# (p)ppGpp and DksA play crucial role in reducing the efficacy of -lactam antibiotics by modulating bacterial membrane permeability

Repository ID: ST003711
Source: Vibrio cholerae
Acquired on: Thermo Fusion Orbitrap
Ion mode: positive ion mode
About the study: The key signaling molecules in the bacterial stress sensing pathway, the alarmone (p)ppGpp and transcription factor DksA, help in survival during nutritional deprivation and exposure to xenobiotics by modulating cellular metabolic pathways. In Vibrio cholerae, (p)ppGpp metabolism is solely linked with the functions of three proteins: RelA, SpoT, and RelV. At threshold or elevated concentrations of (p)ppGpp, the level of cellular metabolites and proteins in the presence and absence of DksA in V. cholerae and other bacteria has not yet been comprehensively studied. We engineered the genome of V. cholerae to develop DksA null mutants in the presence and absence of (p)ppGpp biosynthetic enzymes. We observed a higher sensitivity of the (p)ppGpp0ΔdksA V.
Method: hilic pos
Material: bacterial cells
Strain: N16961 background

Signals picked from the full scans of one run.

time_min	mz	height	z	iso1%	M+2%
4.93	321.0471	1.0e4	-	-	-
4.93	289.1254	8.1e3	-	-	-
4.93	598.1965	7.7e3	-	-	-
4.93	300.1179	7.4e3	-	-	-
4.93	103.0615	6.2e3	-	-	-
4.96	627.1286	4.9e4	1	22	-
4.96	323.0521	4.8e4	-	-	-
4.96	153.0538	4.7e4	-	-	-
4.96	479.1873	4.1e4	-	-	-
4.96	517.1431	3.8e4	1	19	-
4.96	272.0991	3.5e4	-	-	-
4.96	288.0938	2.7e4	-	-	-
4.96	680.0828	2.2e4	-	-	-
4.96	962.1710	2.1e4	1	38	64
4.96	298.0782	2.0e4	-	-	-
4.96	810.9704	2.0e4	-	-	-
4.96	460.2694	1.1e4	-	-	-
4.96	246.1449	1.0e4	-	-	-
4.96	343.1480	8.9e3	-	-	-
4.96	814.9650	8.6e3	-	-	-
4.96	281.0996	7.4e3	-	-	-
4.96	681.0584	7.4e3	-	-	-
4.96	113.0459	6.8e3	-	-	-
4.96	182.0812	6.3e3	-	-	-
4.96	207.1591	5.5e3	-	-	-
4.99	380.0135	6.2e4	-	-	-
4.99	434.3126	1.9e4	-	-	-
4.99	396.9909	1.6e4	-	-	-
4.99	361.0141	1.4e4	-	-	-
4.99	382.0671	1.2e4	-	-	-
4.99	507.8759	1.2e4	-	-	-
4.99	721.0634	8.0e3	-	-	-
4.99	334.0994	7.8e3	-	-	-
4.99	205.1183	7.6e3	-	-	-
4.99	900.8764	7.1e3	-	-	-
4.99	829.9446	7.0e3	-	-	-
4.99	467.1679	6.0e3	-	-	-
4.99	199.2056	5.5e3	-	-	-
5.02	435.9408	4.5e4	-	-	-
5.02	545.8499	3.9e4	-	-	-
5.02	529.8759	2.9e4	-	-	-
5.02	527.8786	2.7e4	-	-	-
5.02	417.9694	2.5e4	-	-	-
5.02	469.9200	2.4e4	-	-	-
5.02	547.8473	2.1e4	-	-	-
5.02	619.7824	2.0e4	-	-	-
5.02	471.9173	2.0e4	-	-	-
5.02	453.9461	1.6e4	-	-	-
5.02	617.7852	1.4e4	-	-	-
5.02	116.0529	1.3e4	-	-	-
5.02	531.8731	1.2e4	-	-	-
5.02	455.9433	1.1e4	-	-	-
5.02	437.9387	9.2e3	-	-	-
5.02	511.9048	9.0e3	-	-	-
5.02	753.6707	7.0e3	-	-	-
5.02	282.0673	6.6e3	-	-	-
5.02	581.1008	6.6e3	-	-	-
5.02	431.9552	6.4e3	-	-	-
5.05	603.8085	1.8e4	-	-	-
5.05	203.1390	1.8e4	-	-	-
5.05	621.7801	1.5e4	-	-	-
5.05	679.7385	1.5e4	-	-	-
5.05	605.8058	1.4e4	-	-	-
5.05	346.1974	1.3e4	-	-	-
5.05	677.7411	1.3e4	-	-	-
5.05	695.7122	1.1e4	-	-	-
5.05	146.1176	1.1e4	-	-	-
5.05	601.8113	1.0e4	-	-	-
5.05	693.7150	9.6e3	-	-	-
5.05	509.8732	9.1e3	-	-	-
5.05	513.9019	8.2e3	-	-	-
5.05	205.0859	6.7e3	-	-	-
5.05	262.2377	6.0e3	-	-	-
5.08	166.1227	6.9e4	-	-	-
5.08	215.1390	5.4e4	-	-	-
5.08	394.6493	3.1e4	-	-	-
5.08	412.6207	2.7e4	-	-	-
5.08	468.5820	2.5e4	-	-	-
5.08	470.5791	2.4e4	-	-	-
5.08	318.7195	2.4e4	-	-	-
5.08	472.5764	1.7e4	-	-	-
5.08	407.9183	1.2e4	-	-	-
5.08	304.7427	9.6e3	-	-	-
5.08	409.9156	7.8e3	-	-	-
5.08	284.2948	7.7e3	-	-	-
5.08	454.2929	6.0e3	-	-	-
5.11	304.2998	1.6e4	-	-	-
5.11	174.1489	1.1e4	-	-	-
5.11	122.0965	1.1e4	-	-	-
5.11	230.2479	1.1e4	-	-	-
5.11	738.5283	7.8e3	-	-	-
5.11	611.1847	6.9e3	-	-	-
5.11	309.2466	6.9e3	-	-	-
5.11	137.0651	6.1e3	-	-	-
5.14	274.2741	4.9e4	-	-	-
5.14	167.1179	3.1e4	-	-	-
5.14	100.1122	2.0e4	-	-	-
5.14	886.5247	1.8e4	-	-	-
5.14	532.7878	1.8e4	-	-	-
5.14	606.0613	1.7e4	-	-	-
5.14	694.6294	1.3e4	-	-	-
5.14	754.5855	1.2e4	-	-	-
5.14	316.3092	1.1e4	-	-	-
5.14	302.3055	8.7e3	-	-	-
5.14	588.7492	8.1e3	-	-	-
5.14	314.0637	7.0e3	-	-	-
5.14	692.6323	7.0e3	-	-	-
5.14	698.6245	6.1e3	-	-	-
5.14	141.1135	5.5e3	-	-	-
5.17	680.9083	3.9e4	-	-	-
5.17	544.7673	3.0e4	-	-	-
5.17	530.7906	2.9e4	-	-	-
5.17	528.7934	2.5e4	-	-	-
5.17	754.8411	2.3e4	-	-	-
5.17	608.9734	2.1e4	-	-	-
5.17	423.9211	2.0e4	-	-	-
5.17	682.9056	2.0e4	-	-	-
5.17	548.7620	1.9e4	-	-	-
5.17	175.0017	1.4e4	-	-	-
5.17	602.7259	1.4e4	-	-	-
5.17	514.8166	1.2e4	-	-	-
5.17	70.0653	9.5e3	-	-	-
5.17	696.6270	9.3e3	-	-	-
5.17	590.0874	8.6e3	-	-	-
5.17	679.9937	7.8e3	-	-	-
5.17	770.5597	6.7e3	-	-	-
5.17	481.8797	6.4e3	-	-	-
5.17	318.1912	5.9e3	-	-	-
5.20	553.0461	6.9e4	-	-	-
5.20	173.0210	6.6e4	-	-	-
5.20	591.0020	6.5e4	-	-	-
5.20	470.8347	6.2e4	-	-	-
5.20	472.8321	5.6e4	-	-	-
5.20	144.1020	4.7e4	-	-	-
5.20	454.8607	4.5e4	-	-	-
5.20	456.8580	3.9e4	-	-	-
5.20	664.9345	3.6e4	-	-	-
5.20	300.1918	3.6e4	-	-	-
5.20	382.9255	3.4e4	-	-	-
5.20	531.0643	3.2e4	-	-	-
5.20	159.1128	2.0e4	-	-	-
5.20	291.0216	1.8e4	-	-	-
5.20	215.0315	1.8e4	-	-	-
5.20	738.8671	1.7e4	-	-	-
5.20	474.8295	1.7e4	-	-	-
5.20	472.3495	1.7e4	-	-	-
5.20	438.8868	1.5e4	-	-	-
5.20	458.8555	1.5e4	-	-	-
5.20	814.7971	1.4e4	-	-	-
5.20	400.8975	1.3e4	-	-	-
5.20	225.1962	1.2e4	-	-	-
5.20	440.8840	1.1e4	-	-	-
5.20	141.1023	1.1e4	-	-	-
5.20	512.8196	9.7e3	-	-	-
5.20	432.8700	9.2e3	-	-	-
5.20	361.2084	8.3e3	-	-	-
5.20	102.0340	7.7e3	-	-	-
5.20	166.1074	7.5e3	-	-	-
5.20	141.0659	6.4e3	-	-	-
5.23	176.1394	7.1e4	-	-	-
5.23	148.0427	5.6e4	-	-	-
5.23	152.0706	3.4e4	-	-	-
5.23	546.7645	3.4e4	-	-	-
5.23	620.6972	2.1e4	-	-	-
5.23	604.7232	1.9e4	-	-	-
5.23	396.1089	1.7e4	-	-	-
5.23	622.6944	1.3e4	-	-	-
5.23	606.7204	1.2e4	-	-	-
5.23	676.6588	1.0e4	-	-	-
5.23	192.1747	1.0e4	-	-	-
5.23	682.6501	6.7e3	-	-	-
5.23	226.1915	6.2e3	-	-	-
5.23	586.7521	5.9e3	-	-	-
5.23	573.7839	5.9e3	-	-	-
5.26	156.0422	5.9e4	-	-	-
5.26	241.2036	5.8e4	-	-	-
5.26	260.1605	2.4e4	-	-	-
5.26	680.6531	1.4e4	-	-	-
5.26	752.5881	1.0e4	-	-	-
5.26	226.1802	6.2e3	-	-	-
5.29	186.1601	5.4e4	-	-	-
5.29	104.0530	2.9e4	-	-	-
5.29	117.1387	2.3e4	-	-	-
5.29	299.9027	1.3e4	-	-	-
5.29	120.0478	1.0e4	-	-	-
5.29	316.1868	8.1e3	-	-	-
5.29	172.1696	7.6e3	-	-	-
5.29	273.8032	6.2e3	-	-	-
5.29	256.2635	6.1e3	-	-	-
5.32	102.0373	6.4e4	-	-	-
5.32	244.7870	3.6e4	-	-	-
5.32	618.4443	1.6e4	-	-	-
5.32	225.9701	1.6e4	-	-	-
5.32	482.5587	1.5e4	-	-	-
5.32	156.9840	1.3e4	-	-	-
5.32	456.6025	1.3e4	-	-	-
5.32	347.7357	1.2e4	-	-	-
5.32	361.7124	1.2e4	-	-	-
5.32	634.4183	1.1e4	-	-	-
5.32	437.6424	9.7e3	-	-	-
